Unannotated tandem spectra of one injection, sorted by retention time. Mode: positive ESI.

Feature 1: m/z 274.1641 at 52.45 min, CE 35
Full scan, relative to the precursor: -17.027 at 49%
239.031=0.14
256.998=1.00

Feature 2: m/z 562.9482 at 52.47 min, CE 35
186.929=0.30
263.206=0.49
310.029=0.20
375.144=0.33
443.769=0.24
481.262=0.36
498.655=0.37
503.220=1.00
513.181=0.39
516.819=0.45
524.795=0.37
526.512=0.48
529.043=0.29
545.344=0.60

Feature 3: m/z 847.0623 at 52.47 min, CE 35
733.710=0.81
821.520=0.39
830.493=1.00

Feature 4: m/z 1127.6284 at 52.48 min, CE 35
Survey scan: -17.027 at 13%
889.703=1.00

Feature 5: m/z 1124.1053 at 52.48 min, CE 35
879.560=1.00
992.186=0.33
1069.181=0.27

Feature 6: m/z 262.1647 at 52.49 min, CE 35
143.027=0.14
145.955=0.17
153.045=0.10
156.864=0.10
192.211=0.15
206.106=0.18
216.208=0.24
220.945=0.31
226.279=0.36
226.893=1.00
238.904=0.22
245.039=0.79
247.210=0.11
250.095=0.17

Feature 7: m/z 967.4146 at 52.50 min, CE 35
886.424=1.00
895.918=0.56

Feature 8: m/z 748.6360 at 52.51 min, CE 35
308.264=0.53
419.861=0.78
486.343=1.00
615.859=0.16
626.560=0.08
644.714=0.28
677.651=0.65
681.319=0.10
689.998=0.42
709.801=0.48
718.464=0.33
729.786=0.28
731.125=0.16
740.003=0.25

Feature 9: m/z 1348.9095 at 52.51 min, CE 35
562.604=0.30
1060.844=0.64
1096.251=0.35
1181.068=0.21
1276.263=1.00

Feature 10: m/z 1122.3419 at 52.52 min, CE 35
442.232=0.12
588.083=0.06
657.242=0.05
767.033=0.06
778.357=0.28
790.357=0.13
808.198=0.06
858.040=0.15
877.963=0.39
878.766=0.06
889.965=0.42
891.344=0.08
990.188=1.00
991.164=0.11

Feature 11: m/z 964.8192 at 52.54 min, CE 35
512.016=0.46
557.098=0.19
788.520=0.54
866.785=0.15
944.140=0.42
951.142=0.53
960.059=1.00

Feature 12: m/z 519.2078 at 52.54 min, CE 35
213.915=0.68
281.238=0.51
339.257=0.19
395.047=0.35
409.316=0.49
433.106=0.32
444.272=0.15
456.738=0.62
459.172=0.35
460.300=0.33
473.003=0.88
473.755=0.31
500.784=1.00
501.591=0.75

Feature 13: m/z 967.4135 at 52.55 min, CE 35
276.891=0.23
560.171=0.26
769.462=0.35
831.594=0.40
923.930=0.84
930.945=0.33
949.266=1.00
950.243=0.60
964.669=0.55

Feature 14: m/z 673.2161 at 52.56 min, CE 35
426.967=0.22
623.888=1.00
627.770=0.04
636.899=0.29
655.619=0.25
661.425=0.04

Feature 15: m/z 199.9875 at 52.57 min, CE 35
158.936=1.00
182.061=0.05

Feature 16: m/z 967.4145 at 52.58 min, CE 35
403.700=0.04
676.207=0.34
862.734=0.19
912.986=0.17
925.004=0.52
941.859=0.76
948.608=1.00

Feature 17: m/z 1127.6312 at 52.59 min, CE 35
856.552=0.48
1081.378=0.68
1109.296=1.00
1109.963=0.65

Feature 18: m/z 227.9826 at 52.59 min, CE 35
81.018=0.05
108.931=0.04
112.985=0.04
152.939=0.04
167.073=0.05
170.134=0.15
186.846=1.00
200.131=0.03
209.787=0.33
211.056=0.07

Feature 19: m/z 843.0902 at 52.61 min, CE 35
623.481=0.15
679.043=0.30
695.876=0.08
708.419=0.04
750.617=0.14
800.114=0.13
802.441=0.73
807.263=0.73
819.805=0.66
825.894=0.42
829.487=1.00

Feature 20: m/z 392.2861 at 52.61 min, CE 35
149.037=0.83
150.044=0.28
165.106=0.13
166.989=0.53
191.089=0.13
261.176=0.46
278.910=0.40
280.066=1.00
346.027=0.12
354.751=0.17
356.700=0.60
364.407=0.19
374.051=0.50
375.062=0.31

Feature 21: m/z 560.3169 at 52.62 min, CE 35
307.075=0.34
375.068=0.18
414.058=0.14
496.846=1.00
504.569=0.42
519.254=0.14
521.921=0.19
523.810=0.95
525.508=0.18
528.002=0.97
539.266=0.27
541.962=0.39
547.501=0.24
551.329=0.29

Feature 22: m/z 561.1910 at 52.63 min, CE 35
192.991=0.17
296.154=0.40
340.085=0.30
355.793=0.44
378.374=0.40
415.319=0.23
431.794=0.49
445.020=0.17
481.216=0.30
505.442=0.27
507.169=0.43
516.285=0.56
538.023=0.38
544.034=1.00

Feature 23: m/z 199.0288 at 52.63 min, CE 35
68.952=0.11
78.953=0.12
83.947=0.19
86.088=0.10
96.941=0.65
105.047=0.16
111.004=0.23
123.862=0.12
133.158=0.24
139.078=0.23
155.135=0.16
157.883=0.82
163.116=1.00
181.049=0.87

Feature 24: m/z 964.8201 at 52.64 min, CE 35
832.888=0.17
918.943=0.48
942.323=0.74
946.922=1.00

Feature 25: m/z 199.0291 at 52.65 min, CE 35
69.073=0.16
70.004=0.12
84.042=0.22
93.016=0.12
95.115=0.15
97.053=0.29
98.993=0.21
111.033=0.35
124.948=0.10
133.977=0.15
139.164=0.16
157.889=1.00
163.197=0.12
180.882=0.93

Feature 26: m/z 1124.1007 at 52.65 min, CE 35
726.829=0.49
756.493=0.55
892.407=0.38
984.614=0.17
992.135=0.25
1106.342=1.00
1124.094=0.63

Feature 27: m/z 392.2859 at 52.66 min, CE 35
136.888=0.17
149.029=0.82
150.096=0.36
166.872=0.41
237.031=0.23
261.725=0.44
279.238=0.15
279.927=1.00
325.003=0.17
328.341=0.28
357.162=0.18
374.155=0.79
375.110=0.89
383.233=0.36

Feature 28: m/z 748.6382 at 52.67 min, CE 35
363.220=0.38
416.751=0.09
533.847=0.26
609.698=0.43
621.867=0.24
658.240=0.45
702.078=0.27
711.853=0.53
728.609=0.28
730.175=1.00

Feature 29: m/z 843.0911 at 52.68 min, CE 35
336.189=1.00
413.043=0.32
707.373=0.40
728.703=0.70
735.116=0.32
813.803=0.37

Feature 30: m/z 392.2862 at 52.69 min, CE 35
137.137=0.16
149.019=0.92
150.033=0.16
166.807=0.45
184.998=0.21
279.322=0.22
280.063=0.78
329.167=0.14
342.899=0.39
354.422=0.23
356.988=1.00
374.398=0.60
376.694=0.19
383.080=0.24

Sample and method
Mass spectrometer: LTQ-FT (Thermo Fisher Scientific)
Run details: a blank or control run
Study: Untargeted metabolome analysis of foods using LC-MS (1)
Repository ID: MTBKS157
